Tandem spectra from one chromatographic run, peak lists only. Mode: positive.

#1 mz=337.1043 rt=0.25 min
80.948 (66), 82.945 (100), 90.977 (28), 150.933 (3), 163.895 (3), 216.923 (4), 218.920 (8), 337.105 (36)

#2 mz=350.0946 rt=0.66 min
130.935 (3), 314.074 (21), 332.084 (55), 350.094 (100)

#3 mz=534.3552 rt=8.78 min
60.892 (3), 108.954 (3), 416.293 (22), 493.329 (64), 534.354 (100)

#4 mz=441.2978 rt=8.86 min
50.956 (29), 81.070 (38), 95.085 (100), 107.085 (57), 109.101 (69), 123.117 (80), 133.102 (52), 135.117 (47), 146.020 (37), 149.132 (39), 163.112 (51), 163.147 (37), 175.148 (44), 177.164 (88), 193.913 (39), 381.314 (73)

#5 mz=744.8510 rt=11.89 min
64.978 (56), 90.976 (4), 91.869 (4), 99.983 (4), 158.964 (7), 192.093 (4), 197.255 (4), 200.952 (100), 219.049 (4), 226.951 (5), 300.682 (4), 336.927 (25), 353.807 (4), 404.911 (5)

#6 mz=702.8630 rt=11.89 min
52.004 (3), 62.917 (3), 80.984 (4), 82.057 (4), 90.977 (47), 107.036 (5), 158.964 (53), 226.951 (100), 294.938 (4), 343.110 (5), 362.927 (15), 627.920 (5), 641.051 (5)

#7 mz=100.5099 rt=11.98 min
57.935 (18), 58.943 (4), 58.961 (6), 59.061 (8), 59.931 (100), 72.937 (42), 75.946 (7), 89.002 (49), 90.948 (30), 93.956 (8), 98.007 (25)

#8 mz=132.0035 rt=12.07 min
62.929 (44), 72.937 (100), 73.029 (4), 88.004 (11), 89.002 (3), 90.903 (46), 90.948 (66), 97.008 (10), 99.003 (29), 100.024 (4), 103.955 (4), 108.914 (6), 108.958 (19), 113.964 (71), 121.966 (38), 122.019 (65), 126.924 (3)

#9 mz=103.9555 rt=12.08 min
60.987 (6), 62.929 (50), 78.997 (16), 97.008 (100), 99.003 (8)

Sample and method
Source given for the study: environmental samples
Instrument: Q Exactive
Preparation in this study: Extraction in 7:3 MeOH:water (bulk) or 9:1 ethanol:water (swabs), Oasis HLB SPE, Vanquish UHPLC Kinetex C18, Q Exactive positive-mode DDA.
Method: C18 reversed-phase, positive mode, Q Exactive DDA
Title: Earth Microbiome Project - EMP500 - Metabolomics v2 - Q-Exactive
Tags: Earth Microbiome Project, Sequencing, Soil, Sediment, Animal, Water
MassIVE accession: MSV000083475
